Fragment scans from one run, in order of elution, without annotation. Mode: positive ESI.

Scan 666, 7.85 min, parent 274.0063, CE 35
strong (>30%): 232.977
medium (5-30%): 176.883 203.216 214.131 229.109 230.153 230.954 246.275 251.081 255.175 255.871 257.171
weak (<5%): 142.978 184.095 185.158 201.227 237.850

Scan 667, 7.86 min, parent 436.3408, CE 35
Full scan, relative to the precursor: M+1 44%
strong (>30%): 391.136 392.131
medium (5-30%): 377.370 396.111 419.083 420.077 428.051
weak (<5%): 233.108 278.959 309.771 413.712

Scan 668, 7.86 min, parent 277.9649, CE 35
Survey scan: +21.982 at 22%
strong (>30%): 235.171 237.004
medium (5-30%): 236.145 259.031 260.029
weak (<5%): 204.165 232.007 257.312

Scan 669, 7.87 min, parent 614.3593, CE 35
strong (>30%): 510.841 516.166 524.693 538.209 570.875 594.393 597.153 600.859 605.467
medium (5-30%): 488.366 517.361 521.428 534.704 555.286 567.745 572.898 590.703 595.922

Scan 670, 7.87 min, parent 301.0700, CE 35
strong (>30%): 286.091
medium (5-30%): 259.951 283.135 287.144
weak (<5%): 259.044

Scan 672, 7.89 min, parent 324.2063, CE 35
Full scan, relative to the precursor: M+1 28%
strong (>30%): 268.177
weak (<5%): 212.154

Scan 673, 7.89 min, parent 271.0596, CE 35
strong (>30%): 153.107 203.127 225.187 229.091 230.013 253.166
medium (5-30%): 145.074 147.107 151.104 162.991 174.878 181.093 185.222 188.970 211.040 235.049 243.271 256.151

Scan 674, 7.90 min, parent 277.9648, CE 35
strong (>30%): 235.236 236.950
medium (5-30%): 205.864 236.134 250.136 254.858 259.060 260.098
weak (<5%): 230.969 231.846 270.154

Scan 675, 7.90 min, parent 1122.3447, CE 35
strong (>30%): 878.208 890.121 990.093 991.241
medium (5-30%): 778.104 779.150 879.125 891.094 970.148
weak (<5%): 434.074 666.165 768.262 785.919 790.103 866.535 1101.654

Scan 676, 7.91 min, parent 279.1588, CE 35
strong (>30%): 149.007 166.994 204.911 237.886 261.108
medium (5-30%): 163.022 201.159 203.147 207.107 209.153 219.071 221.197 222.882 233.051 234.997 236.913 251.186 262.032

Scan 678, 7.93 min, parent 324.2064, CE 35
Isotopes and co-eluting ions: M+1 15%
strong (>30%): 268.183
weak (<5%): 212.139

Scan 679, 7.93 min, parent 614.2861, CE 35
strong (>30%): 276.230 444.689 577.828 595.993
medium (5-30%): 342.115 521.616 525.873 542.863 571.275 573.362 578.730 596.716 602.669

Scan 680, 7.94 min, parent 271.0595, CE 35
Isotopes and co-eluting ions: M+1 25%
strong (>30%): 153.017 203.043 225.025 228.976 229.911 243.247 253.130
medium (5-30%): 118.957 141.917 145.122 147.118 155.145 158.978 187.150 201.065 211.103 215.120 255.323

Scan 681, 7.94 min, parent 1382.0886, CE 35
strong (>30%): 1302.489

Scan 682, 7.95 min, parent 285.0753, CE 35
strong (>30%): 222.945 238.988 244.016 258.132 267.046 270.128 271.175
medium (5-30%): 147.037 160.993 167.001 183.021 187.139 197.019 225.201 241.922 243.103 257.162 283.213

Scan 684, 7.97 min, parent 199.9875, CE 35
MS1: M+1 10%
strong (>30%): 158.844

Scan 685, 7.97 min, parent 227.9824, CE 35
strong (>30%): 186.885
weak (<5%): 209.813

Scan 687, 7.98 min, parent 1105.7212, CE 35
strong (>30%): 1062.413

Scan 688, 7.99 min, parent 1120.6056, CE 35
strong (>30%): 858.179 990.168 1095.388
medium (5-30%): 877.834 889.980 988.597

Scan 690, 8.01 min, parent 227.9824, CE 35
strong (>30%): 186.958

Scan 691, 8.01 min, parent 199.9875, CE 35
strong (>30%): 158.923

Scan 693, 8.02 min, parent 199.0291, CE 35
strong (>30%): 82.959 97.028 158.019
medium (5-30%): 69.029 72.040 78.932 80.955 86.045 93.008 95.075 99.937 107.062 111.056 113.965 121.066 125.053 128.160 181.142

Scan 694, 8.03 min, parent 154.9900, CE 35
strong (>30%): 113.850

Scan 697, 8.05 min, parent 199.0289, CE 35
strong (>30%): 82.987 97.067 158.003
medium (5-30%): 67.031 68.967 72.079 78.993 80.943 93.080 95.071 100.042 106.990 110.950 114.053 121.042 125.106 128.108 181.137

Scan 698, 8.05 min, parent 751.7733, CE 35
strong (>30%): 692.638 705.914 733.413 734.182

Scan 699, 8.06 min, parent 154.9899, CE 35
strong (>30%): 113.858

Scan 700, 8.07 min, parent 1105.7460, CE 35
strong (>30%): 977.568

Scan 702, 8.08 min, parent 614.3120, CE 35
strong (>30%): 364.103 525.850 573.512 596.030 597.725
medium (5-30%): 372.111 477.829 542.604 567.631 577.395 578.721 596.846 604.540

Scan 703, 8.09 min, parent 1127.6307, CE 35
strong (>30%): 996.102

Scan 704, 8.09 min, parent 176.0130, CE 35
strong (>30%): 135.022 158.000
medium (5-30%): 129.945 148.028
weak (<5%): 120.077 152.898

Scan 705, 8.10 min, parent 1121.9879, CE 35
strong (>30%): 878.116 890.125 990.129
medium (5-30%): 766.148 778.129 779.656 970.192 990.982
weak (<5%): 654.508 666.291 678.072 757.919

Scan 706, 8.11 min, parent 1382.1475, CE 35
strong (>30%): 1363.802

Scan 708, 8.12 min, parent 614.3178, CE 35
strong (>30%): 466.994 562.772 569.061 572.432 573.083 582.721 591.406 593.546 596.657
medium (5-30%): 375.263 379.251 486.448 502.045 555.009 577.418 595.501 604.888

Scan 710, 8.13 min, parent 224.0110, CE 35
strong (>30%): 182.950 207.133 208.048
medium (5-30%): 151.965 177.841 196.068 200.924 205.220 206.204 209.077
weak (<5%): 145.072 152.942 180.165 199.820 204.079

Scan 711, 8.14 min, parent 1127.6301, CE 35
strong (>30%): 991.891 1082.207

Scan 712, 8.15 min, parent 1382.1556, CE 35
strong (>30%): 1381.987

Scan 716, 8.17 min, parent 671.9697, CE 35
strong (>30%): 609.719 626.170 657.039
medium (5-30%): 461.272 506.746 514.216 630.692 644.667

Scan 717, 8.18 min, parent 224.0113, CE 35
strong (>30%): 182.917 207.080 208.079
medium (5-30%): 152.022 152.983 165.203 177.062 178.065 200.851 205.014 205.982
weak (<5%): 121.025 135.094 165.947 196.034 203.907 208.953 209.822

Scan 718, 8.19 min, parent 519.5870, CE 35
strong (>30%): 299.218 450.442 501.396 502.117 503.085 513.272
medium (5-30%): 271.202 297.303 433.398 439.404 448.775 457.865 459.661 475.844 495.352 496.651 498.899 503.996

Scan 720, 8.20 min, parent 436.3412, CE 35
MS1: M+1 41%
strong (>30%): 390.975
medium (5-30%): 394.856
weak (<5%): 417.711 420.784

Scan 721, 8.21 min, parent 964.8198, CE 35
strong (>30%): 918.177 946.946

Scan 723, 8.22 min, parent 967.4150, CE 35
strong (>30%): 858.840 900.321 920.806 948.536

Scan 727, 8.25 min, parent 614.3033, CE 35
strong (>30%): 357.313 542.454 567.777 576.115 578.305 605.304
medium (5-30%): 281.206 528.830 532.695 557.406 573.482 589.875 590.622 592.025 601.103

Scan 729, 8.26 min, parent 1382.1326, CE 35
strong (>30%): 1358.817

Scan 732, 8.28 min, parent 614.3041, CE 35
strong (>30%): 596.171
medium (5-30%): 386.195 438.078 524.059 525.896 549.853 562.311 567.931 568.827 570.710 579.084 587.163
weak (<5%): 535.191 556.013 590.741

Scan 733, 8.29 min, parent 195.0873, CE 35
strong (>30%): 138.060
medium (5-30%): 151.091 153.810 176.940
weak (<5%): 132.985 163.012 167.119

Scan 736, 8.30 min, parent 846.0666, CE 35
strong (>30%): 715.882 757.934 769.015 788.526 800.638 827.065
medium (5-30%): 686.802

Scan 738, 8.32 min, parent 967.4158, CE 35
strong (>30%): 907.220 932.162 934.964

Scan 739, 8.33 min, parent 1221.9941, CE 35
strong (>30%): 990.185 1090.170
medium (5-30%): 778.177 858.047 878.211 890.263 957.926 978.182 978.928 1070.162 1091.076
weak (<5%): 766.231 991.075

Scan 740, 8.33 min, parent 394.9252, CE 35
strong (>30%): 347.962 349.142 353.897 376.925 380.412
medium (5-30%): 133.093 165.140 227.278 297.358 299.192 311.265 313.329 329.784 336.183 339.225 357.192 366.209 372.046

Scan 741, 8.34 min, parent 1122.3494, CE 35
strong (>30%): 890.099 990.149
medium (5-30%): 665.941 777.766 778.392 790.163 878.167 878.941 991.243
weak (<5%): 545.898 553.953 766.161 767.162 890.996 1072.599 1107.296

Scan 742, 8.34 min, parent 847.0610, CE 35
strong (>30%): 694.037 765.759 800.807

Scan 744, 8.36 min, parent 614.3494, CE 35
strong (>30%): 333.748 503.404 558.533 567.737 568.920 573.410 577.707 590.737 591.697 594.682 596.064 605.300
medium (5-30%): 187.091 464.500 572.542 597.422

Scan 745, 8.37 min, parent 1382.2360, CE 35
strong (>30%): 1365.145

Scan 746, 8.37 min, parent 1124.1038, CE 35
strong (>30%): 779.048 992.133
medium (5-30%): 990.322 1106.415

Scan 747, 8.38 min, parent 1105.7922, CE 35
strong (>30%): 1053.852 1095.098
medium (5-30%): 1087.599

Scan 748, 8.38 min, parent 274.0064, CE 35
strong (>30%): 233.016 255.311
medium (5-30%): 155.008 167.890 172.133 188.943 203.246 211.019 230.114 232.203 237.141 245.055 246.130 246.934 253.160 256.198 262.058
weak (<5%): 214.171

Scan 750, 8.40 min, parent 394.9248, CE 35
strong (>30%): 349.039 377.415 385.906
medium (5-30%): 169.060 233.223 264.836 276.922 292.959 295.268 306.812 337.419 339.231 351.181 364.340 376.429
weak (<5%): 300.047 367.313

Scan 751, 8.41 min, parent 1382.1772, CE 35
strong (>30%): 1337.495

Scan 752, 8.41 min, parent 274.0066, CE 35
strong (>30%): 230.065 233.094 255.161 256.041
medium (5-30%): 118.891 140.884 172.178 191.897 198.983 204.174 227.908 243.859 245.161 246.065 249.892 250.954 257.011 269.155

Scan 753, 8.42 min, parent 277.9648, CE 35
strong (>30%): 235.155
medium (5-30%): 237.049 260.141
weak (<5%): 189.237 231.987 234.131

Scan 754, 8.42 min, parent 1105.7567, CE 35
strong (>30%): 1024.502 1080.046
medium (5-30%): 1044.194

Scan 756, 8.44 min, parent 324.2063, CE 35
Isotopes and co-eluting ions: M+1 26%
strong (>30%): 268.175
weak (<5%): 212.104

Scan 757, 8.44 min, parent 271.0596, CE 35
strong (>30%): 152.975 203.025 225.179 229.142 230.142 252.983
medium (5-30%): 91.011 138.945 147.061 158.176 197.155 212.942 215.098 241.162 243.083 247.793 248.721 258.923

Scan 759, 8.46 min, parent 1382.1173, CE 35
strong (>30%): 1381.752

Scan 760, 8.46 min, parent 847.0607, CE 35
strong (>30%): 759.249 782.858 829.945
medium (5-30%): 776.401 799.389 801.002 816.134 830.677

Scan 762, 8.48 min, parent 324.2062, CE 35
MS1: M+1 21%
strong (>30%): 268.155
weak (<5%): 212.093

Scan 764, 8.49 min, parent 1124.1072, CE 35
strong (>30%): 871.062 880.048 991.748 992.414

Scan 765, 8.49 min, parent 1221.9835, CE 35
strong (>30%): 990.196 1090.085
medium (5-30%): 765.963 778.094 878.011 879.042 890.095 978.115 979.098 1091.100
weak (<5%): 866.131 890.835

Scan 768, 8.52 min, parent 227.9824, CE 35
strong (>30%): 186.904
weak (<5%): 210.032

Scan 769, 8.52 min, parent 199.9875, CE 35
strong (>30%): 158.870

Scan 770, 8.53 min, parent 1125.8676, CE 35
strong (>30%): 859.100 894.064 1084.363 1099.534

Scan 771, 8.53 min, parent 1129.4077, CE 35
strong (>30%): 574.150 1054.314

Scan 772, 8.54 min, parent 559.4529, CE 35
strong (>30%): 401.951 479.017 487.906 514.678 515.927 518.120 524.191 541.083 541.926
medium (5-30%): 460.825 463.242 477.857 489.431 504.518 508.024 513.224 517.061 545.896

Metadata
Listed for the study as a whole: Petroselinum crispum, blank sample
Instrument: LTQ-FT (Thermo Fisher Scientific)
Sample: cultivar: Paramount; organism: Petroselinum crispum; tissue: shoot; treatment: cultivation shelf grown
Study: LC-MS analysis of parsley
Accession: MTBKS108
